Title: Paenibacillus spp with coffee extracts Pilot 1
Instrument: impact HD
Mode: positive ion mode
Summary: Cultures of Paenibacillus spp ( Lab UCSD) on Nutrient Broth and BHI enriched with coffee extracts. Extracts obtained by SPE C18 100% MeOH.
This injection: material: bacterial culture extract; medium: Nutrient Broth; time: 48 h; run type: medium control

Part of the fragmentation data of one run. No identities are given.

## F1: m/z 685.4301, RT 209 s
mass:183.1294 intensity:81
mass:211.1266 intensity:100
mass:217.1166 intensity:38
mass:231.1544 intensity:28
mass:245.1133 intensity:65
mass:324.2181 intensity:39
mass:342.1723 intensity:25
mass:441.3018 intensity:55
mass:455.2599 intensity:24
mass:685.4291 intensity:22

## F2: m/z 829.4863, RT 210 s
mass:183.1295 intensity:53
mass:211.1268 intensity:76
mass:217.1164 intensity:37
mass:242.0984 intensity:39
mass:324.2181 intensity:37
mass:361.1791 intensity:43
mass:441.3016 intensity:100
mass:599.3171 intensity:38
mass:712.4032 intensity:27
mass:829.4839 intensity:39

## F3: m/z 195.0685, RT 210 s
mass:83.0293 intensity:9
mass:110.0437 intensity:25
mass:123.0165 intensity:15
mass:138.0417 intensity:100
mass:139.0440 intensity:5
mass:195.0686 intensity:26

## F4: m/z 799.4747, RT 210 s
mass:183.1296 intensity:70
mass:211.1267 intensity:92
mass:212.0855 intensity:58
mass:217.1166 intensity:42
mass:324.2174 intensity:45
mass:331.1668 intensity:49
mass:360.1819 intensity:39
mass:441.3020 intensity:100
mass:569.3075 intensity:41
mass:682.3928 intensity:38

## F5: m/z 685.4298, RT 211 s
mass:183.1294 intensity:80
mass:211.1267 intensity:100
mass:217.1167 intensity:39
mass:231.1541 intensity:30
mass:245.1137 intensity:62
mass:324.2177 intensity:37
mass:342.1723 intensity:26
mass:441.3023 intensity:53
mass:455.2607 intensity:23
mass:685.4299 intensity:22

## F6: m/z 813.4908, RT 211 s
mass:183.1294 intensity:55
mass:211.1267 intensity:78
mass:217.1165 intensity:41
mass:226.1022 intensity:43
mass:324.2177 intensity:42
mass:345.1828 intensity:44
mass:441.3023 intensity:100
mass:583.3227 intensity:39
mass:696.4092 intensity:32
mass:813.4893 intensity:51

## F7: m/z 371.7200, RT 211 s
mass:86.0656 intensity:50
mass:127.0609 intensity:55
mass:155.0590 intensity:100
mass:183.1292 intensity:69
mass:195.1305 intensity:21
mass:211.1268 intensity:23
mass:217.1165 intensity:35
mass:223.1275 intensity:21
mass:284.1271 intensity:68
mass:302.1388 intensity:21

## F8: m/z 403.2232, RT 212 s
mass:331.1994 intensity:100
mass:332.2030 intensity:20
mass:403.2234 intensity:52

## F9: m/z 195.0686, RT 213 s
mass:83.0291 intensity:8
mass:110.0435 intensity:28
mass:123.0166 intensity:13
mass:138.0421 intensity:100
mass:195.0686 intensity:27

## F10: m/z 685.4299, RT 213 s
mass:183.1292 intensity:88
mass:211.1267 intensity:100
mass:217.1168 intensity:50
mass:229.1384 intensity:63
mass:245.1137 intensity:62
mass:263.1255 intensity:38
mass:324.2169 intensity:34
mass:342.1740 intensity:32
mass:360.1833 intensity:60
mass:441.3019 intensity:43

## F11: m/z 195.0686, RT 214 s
mass:83.0292 intensity:7
mass:109.0114 intensity:5
mass:110.0437 intensity:26
mass:123.0166 intensity:15
mass:138.0418 intensity:100
mass:195.0685 intensity:29

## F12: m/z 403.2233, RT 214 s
mass:110.0433 intensity:4
mass:329.1829 intensity:46
mass:330.1880 intensity:6
mass:331.1994 intensity:100
mass:332.2026 intensity:20
mass:401.2071 intensity:19
mass:403.2230 intensity:51

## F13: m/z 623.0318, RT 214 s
mass:331.9445 intensity:11
mass:393.9640 intensity:24
mass:413.9703 intensity:15
mass:415.9667 intensity:15
mass:455.9833 intensity:20
mass:475.9891 intensity:20
mass:477.9847 intensity:36
mass:540.0035 intensity:100
mass:558.0145 intensity:32
mass:623.0321 intensity:80

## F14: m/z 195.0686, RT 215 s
mass:70.0317 intensity:4
mass:83.0291 intensity:9
mass:109.0115 intensity:5
mass:110.0438 intensity:26
mass:123.0166 intensity:15
mass:138.0416 intensity:100
mass:139.0459 intensity:4
mass:195.0685 intensity:25

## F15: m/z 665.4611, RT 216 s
mass:70.0319 intensity:9
mass:86.0650 intensity:5
mass:183.1293 intensity:33
mass:199.1622 intensity:11
mass:211.1268 intensity:22
mass:227.1593 intensity:19
mass:229.1386 intensity:100
mass:230.1415 intensity:14
mass:324.2180 intensity:21
mass:439.2863 intensity:15

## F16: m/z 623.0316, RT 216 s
mass:331.9448 intensity:13
mass:393.9635 intensity:23
mass:413.9709 intensity:17
mass:415.9671 intensity:12
mass:455.9827 intensity:20
mass:475.9901 intensity:22
mass:477.9855 intensity:38
mass:540.0038 intensity:100
mass:558.0145 intensity:34
mass:623.0314 intensity:85

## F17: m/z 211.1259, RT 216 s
mass:70.0318 intensity:49
mass:83.0289 intensity:19
mass:93.0154 intensity:19
mass:98.0300 intensity:52
mass:110.0443 intensity:100
mass:138.1027 intensity:30
mass:154.0504 intensity:44
mass:156.0536 intensity:16
mass:183.1284 intensity:23
mass:211.1259 intensity:36

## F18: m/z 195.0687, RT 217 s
mass:83.0290 intensity:9
mass:110.0438 intensity:29
mass:123.0167 intensity:16
mass:138.0418 intensity:100
mass:154.0510 intensity:4
mass:195.0684 intensity:25

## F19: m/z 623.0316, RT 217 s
mass:331.9443 intensity:12
mass:393.9640 intensity:25
mass:413.9708 intensity:16
mass:415.9655 intensity:13
mass:455.9835 intensity:19
mass:475.9894 intensity:23
mass:477.9848 intensity:37
mass:540.0036 intensity:100
mass:558.0150 intensity:35
mass:623.0319 intensity:82

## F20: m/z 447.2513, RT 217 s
mass:86.0651 intensity:3
mass:110.0439 intensity:8
mass:120.0541 intensity:6
mass:129.0772 intensity:6
mass:211.1272 intensity:3
mass:331.1997 intensity:3
mass:389.2437 intensity:28
mass:390.2463 intensity:8
mass:445.2347 intensity:3
mass:447.2516 intensity:100

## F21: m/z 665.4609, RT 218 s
mass:70.0317 intensity:15
mass:86.0654 intensity:17
mass:183.1290 intensity:64
mass:211.1263 intensity:52
mass:227.1590 intensity:17
mass:229.1385 intensity:100
mass:230.1420 intensity:14
mass:324.2181 intensity:31
mass:342.2299 intensity:27
mass:439.2866 intensity:16

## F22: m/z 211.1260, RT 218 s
mass:70.0314 intensity:39
mass:83.0298 intensity:15
mass:93.0145 intensity:12
mass:98.0308 intensity:31
mass:110.0435 intensity:100
mass:138.1033 intensity:28
mass:154.0511 intensity:33
mass:162.0804 intensity:16
mass:183.1286 intensity:9
mass:211.1266 intensity:45

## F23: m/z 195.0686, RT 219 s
mass:83.0292 intensity:7
mass:109.0117 intensity:5
mass:110.0438 intensity:34
mass:123.0166 intensity:17
mass:138.0418 intensity:100
mass:195.0683 intensity:28

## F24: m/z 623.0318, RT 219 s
mass:331.9443 intensity:11
mass:393.9638 intensity:23
mass:413.9709 intensity:14
mass:415.9666 intensity:14
mass:455.9817 intensity:20
mass:475.9894 intensity:23
mass:477.9857 intensity:40
mass:540.0036 intensity:100
mass:558.0143 intensity:34
mass:623.0316 intensity:85

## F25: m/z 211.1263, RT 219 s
mass:70.0321 intensity:51
mass:83.0291 intensity:26
mass:98.0309 intensity:37
mass:110.0437 intensity:100
mass:114.0648 intensity:26
mass:138.1033 intensity:31
mass:154.0524 intensity:49
mass:156.0530 intensity:25
mass:183.1302 intensity:24
mass:211.1261 intensity:49

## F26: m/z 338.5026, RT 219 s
mass:70.0319 intensity:19
mass:84.0494 intensity:22
mass:110.0438 intensity:100
mass:120.0540 intensity:23
mass:129.0763 intensity:32
mass:130.0611 intensity:15
mass:147.0899 intensity:25
mass:217.1153 intensity:10
mass:226.1386 intensity:11
mass:244.1502 intensity:44

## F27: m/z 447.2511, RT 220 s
mass:70.0321 intensity:19
mass:84.0498 intensity:13
mass:86.0659 intensity:29
mass:110.0436 intensity:30
mass:120.0540 intensity:27
mass:129.0771 intensity:31
mass:387.2263 intensity:25
mass:389.2426 intensity:30
mass:445.2348 intensity:83
mass:447.2500 intensity:100

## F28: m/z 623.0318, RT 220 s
mass:331.9438 intensity:16
mass:393.9631 intensity:27
mass:413.9715 intensity:20
mass:415.9666 intensity:14
mass:455.9828 intensity:22
mass:475.9892 intensity:26
mass:477.9856 intensity:39
mass:540.0040 intensity:100
mass:558.0146 intensity:34
mass:623.0316 intensity:80

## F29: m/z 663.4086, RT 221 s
mass:70.0318 intensity:9
mass:183.1294 intensity:23
mass:211.1268 intensity:6
mass:229.1385 intensity:100
mass:230.1413 intensity:15
mass:239.1236 intensity:6
mass:322.1652 intensity:29
mass:323.1683 intensity:7
mass:407.2596 intensity:4
mass:439.2856 intensity:4

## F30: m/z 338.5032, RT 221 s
mass:70.0319 intensity:25
mass:84.0493 intensity:28
mass:86.0658 intensity:14
mass:110.0440 intensity:100
mass:120.0547 intensity:23
mass:129.0771 intensity:40
mass:147.0886 intensity:17
mass:217.1170 intensity:16
mass:231.1073 intensity:15
mass:244.1512 intensity:30

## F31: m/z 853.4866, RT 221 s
mass:183.1292 intensity:100
mass:211.1267 intensity:39
mass:266.1000 intensity:39
mass:324.2181 intensity:21
mass:385.1797 intensity:73
mass:413.1753 intensity:84
mass:441.3018 intensity:42
mass:510.2309 intensity:38
mass:595.3226 intensity:47
mass:623.3179 intensity:51

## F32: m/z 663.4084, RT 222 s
mass:70.0317 intensity:12
mass:183.1294 intensity:21
mass:211.1263 intensity:4
mass:229.1384 intensity:100
mass:230.1417 intensity:15
mass:239.1238 intensity:7
mass:322.1656 intensity:26
mass:323.1693 intensity:6

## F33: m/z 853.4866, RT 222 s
mass:183.1295 intensity:100
mass:211.1265 intensity:43
mass:266.0997 intensity:39
mass:324.2181 intensity:24
mass:385.1804 intensity:74
mass:413.1755 intensity:83
mass:441.3017 intensity:43
mass:510.2312 intensity:35
mass:595.3232 intensity:43
mass:623.3182 intensity:42

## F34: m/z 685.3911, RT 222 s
mass:120.0546 intensity:3
mass:183.1292 intensity:3
mass:229.1376 intensity:8
mass:429.2411 intensity:4
mass:461.2677 intensity:4
mass:475.2468 intensity:5
mass:572.3058 intensity:28
mass:573.3072 intensity:10
mass:574.3127 intensity:3
mass:685.3903 intensity:100

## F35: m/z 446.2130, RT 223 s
mass:86.0653 intensity:19
mass:110.0436 intensity:29
mass:120.0542 intensity:20
mass:283.0954 intensity:25
mass:317.1282 intensity:100
mass:373.6721 intensity:30
mass:374.1737 intensity:20
mass:396.6783 intensity:43
mass:397.1792 intensity:27
mass:446.2118 intensity:23

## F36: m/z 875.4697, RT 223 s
mass:183.1293 intensity:8
mass:211.1254 intensity:8
mass:229.1373 intensity:14
mass:344.1714 intensity:5
mass:439.2849 intensity:4
mass:441.3026 intensity:3
mass:776.4006 intensity:12
mass:777.3984 intensity:3
mass:873.5065 intensity:9
mass:875.4686 intensity:100

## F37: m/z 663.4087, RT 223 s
mass:70.0317 intensity:17
mass:183.1294 intensity:20
mass:211.1270 intensity:8
mass:229.1386 intensity:100
mass:230.1414 intensity:15
mass:239.1241 intensity:7
mass:322.1658 intensity:25
mass:323.1686 intensity:6

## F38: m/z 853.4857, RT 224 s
mass:183.1292 intensity:100
mass:211.1263 intensity:77
mass:217.1173 intensity:27
mass:231.1542 intensity:24
mass:266.1001 intensity:25
mass:324.2176 intensity:40
mass:385.1791 intensity:44
mass:413.1761 intensity:40
mass:441.3026 intensity:84
mass:625.3712 intensity:29

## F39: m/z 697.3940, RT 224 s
mass:70.0317 intensity:17
mass:86.0655 intensity:20
mass:183.1296 intensity:100
mass:211.1263 intensity:72
mass:229.1383 intensity:18
mass:257.1135 intensity:16
mass:326.1965 intensity:21
mass:356.1517 intensity:20
mass:372.1846 intensity:19
mass:469.2392 intensity:38

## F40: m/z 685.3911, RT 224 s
mass:110.0428 intensity:22
mass:120.0540 intensity:35
mass:129.0763 intensity:34
mass:183.1297 intensity:37
mass:211.1262 intensity:28
mass:229.1387 intensity:45
mass:572.3047 intensity:46
mass:682.4022 intensity:39
mass:683.4061 intensity:19
mass:685.3893 intensity:100

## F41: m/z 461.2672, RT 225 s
mass:389.2439 intensity:100
mass:390.2467 intensity:27
mass:461.2670 intensity:63

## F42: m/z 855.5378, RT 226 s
mass:183.1288 intensity:94
mass:211.1271 intensity:100
mass:229.1379 intensity:55
mass:245.1125 intensity:31
mass:302.1391 intensity:33
mass:324.2181 intensity:58
mass:441.3014 intensity:74
mass:512.2866 intensity:29
mass:625.3724 intensity:45
mass:855.5344 intensity:61

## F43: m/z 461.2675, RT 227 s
mass:389.2436 intensity:100
mass:390.2478 intensity:25
mass:461.2671 intensity:58

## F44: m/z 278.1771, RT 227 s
mass:91.0241 intensity:45
mass:105.0415 intensity:48
mass:117.0431 intensity:62
mass:155.0627 intensity:36
mass:179.0646 intensity:38
mass:191.0661 intensity:100
mass:204.0745 intensity:35
mass:205.0825 intensity:52
mass:218.0918 intensity:70
mass:233.1162 intensity:69

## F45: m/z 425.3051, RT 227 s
mass:70.0312 intensity:27
mass:84.0499 intensity:24
mass:86.0653 intensity:39
mass:110.0437 intensity:100
mass:120.0538 intensity:47
mass:129.0773 intensity:65
mass:136.0514 intensity:27
mass:156.0544 intensity:48
mass:183.1301 intensity:24
mass:235.1027 intensity:28

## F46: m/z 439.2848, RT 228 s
mass:70.0320 intensity:37
mass:84.0500 intensity:34
mass:86.0664 intensity:41
mass:103.0484 intensity:23
mass:110.0433 intensity:81
mass:120.0542 intensity:68
mass:129.0768 intensity:83
mass:131.0445 intensity:100
mass:136.0497 intensity:27
mass:156.0562 intensity:22

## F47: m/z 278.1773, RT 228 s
mass:91.0240 intensity:47
mass:105.0416 intensity:55
mass:117.0431 intensity:63
mass:155.0630 intensity:39
mass:179.0649 intensity:38
mass:191.0662 intensity:100
mass:203.0671 intensity:36
mass:205.0827 intensity:52
mass:218.0917 intensity:65
mass:233.1163 intensity:57

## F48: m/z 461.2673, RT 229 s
mass:387.2271 intensity:12
mass:389.2435 intensity:100
mass:390.2465 intensity:26
mass:459.2520 intensity:7
mass:461.2664 intensity:52

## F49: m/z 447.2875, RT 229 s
mass:70.0312 intensity:2
mass:86.0646 intensity:2
mass:110.0432 intensity:4
mass:120.0556 intensity:3
mass:129.0765 intensity:3
mass:183.1298 intensity:1
mass:387.2260 intensity:2
mass:445.2364 intensity:9
mass:445.2711 intensity:13
mass:447.2875 intensity:100

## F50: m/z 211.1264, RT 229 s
mass:70.0317 intensity:40
mass:83.0294 intensity:14
mass:93.0149 intensity:13
mass:98.0308 intensity:31
mass:110.0436 intensity:100
mass:114.0628 intensity:19
mass:138.1041 intensity:37
mass:154.0506 intensity:42
mass:183.1295 intensity:14
mass:211.1256 intensity:30

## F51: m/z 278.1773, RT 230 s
mass:91.0240 intensity:46
mass:105.0417 intensity:54
mass:117.0430 intensity:65
mass:155.0628 intensity:38
mass:179.0647 intensity:37
mass:191.0661 intensity:100
mass:203.0670 intensity:40
mass:205.0824 intensity:53
mass:218.0916 intensity:66
mass:233.1163 intensity:58

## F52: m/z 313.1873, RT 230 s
mass:70.0319 intensity:2
mass:84.0499 intensity:3
mass:86.0656 intensity:1
mass:110.0436 intensity:4
mass:120.0535 intensity:2
mass:129.0772 intensity:2
mass:185.0512 intensity:2
mass:271.1373 intensity:16
mass:272.1414 intensity:2
mass:313.1873 intensity:100

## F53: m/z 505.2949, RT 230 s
mass:84.0497 intensity:2
mass:110.0437 intensity:4
mass:116.0432 intensity:2
mass:129.0767 intensity:3
mass:136.0506 intensity:2
mass:389.2454 intensity:2
mass:433.2751 intensity:3
mass:447.2885 intensity:20
mass:448.2898 intensity:5
mass:505.2948 intensity:100

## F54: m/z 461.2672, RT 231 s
mass:227.1267 intensity:6
mass:319.2314 intensity:6
mass:337.2441 intensity:10
mass:387.2275 intensity:100
mass:388.2325 intensity:20
mass:389.2437 intensity:27
mass:390.2446 intensity:10
mass:412.2774 intensity:10
mass:459.2509 intensity:49
mass:461.2662 intensity:18

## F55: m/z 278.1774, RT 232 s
mass:91.0241 intensity:47
mass:105.0416 intensity:54
mass:117.0431 intensity:59
mass:155.0627 intensity:39
mass:179.0643 intensity:36
mass:191.0663 intensity:100
mass:203.0671 intensity:40
mass:205.0827 intensity:52
mass:218.0917 intensity:64
mass:233.1160 intensity:62

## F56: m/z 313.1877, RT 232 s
mass:84.0498 intensity:3
mass:98.9462 intensity:2
mass:110.0432 intensity:5
mass:112.0603 intensity:2
mass:120.0542 intensity:3
mass:129.0772 intensity:2
mass:185.0519 intensity:2
mass:271.1382 intensity:18
mass:272.1400 intensity:3
mass:313.1874 intensity:100

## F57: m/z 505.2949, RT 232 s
mass:70.0310 intensity:3
mass:84.0495 intensity:4
mass:110.0435 intensity:7
mass:120.0545 intensity:4
mass:129.0768 intensity:6
mass:136.0508 intensity:4
mass:447.2876 intensity:24
mass:448.2917 intensity:6
mass:503.2789 intensity:10
mass:505.2939 intensity:100

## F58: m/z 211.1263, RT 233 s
mass:70.0319 intensity:50
mass:83.0285 intensity:15
mass:93.0153 intensity:23
mass:98.0307 intensity:32
mass:110.0432 intensity:100
mass:114.0641 intensity:18
mass:138.1027 intensity:49
mass:154.0510 intensity:47
mass:183.1290 intensity:20
mass:211.1264 intensity:42

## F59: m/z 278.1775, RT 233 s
mass:91.0240 intensity:49
mass:105.0412 intensity:53
mass:117.0429 intensity:67
mass:155.0625 intensity:36
mass:179.0642 intensity:34
mass:191.0662 intensity:100
mass:203.0668 intensity:35
mass:205.0826 intensity:53
mass:218.0917 intensity:67
mass:233.1160 intensity:58

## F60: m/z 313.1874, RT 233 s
mass:70.0305 intensity:3
mass:84.0498 intensity:4
mass:86.0655 intensity:3
mass:110.0429 intensity:9
mass:120.0530 intensity:4
mass:129.0765 intensity:4
mass:130.0771 intensity:2
mass:271.1365 intensity:16
mass:272.1414 intensity:2
mass:313.1876 intensity:100
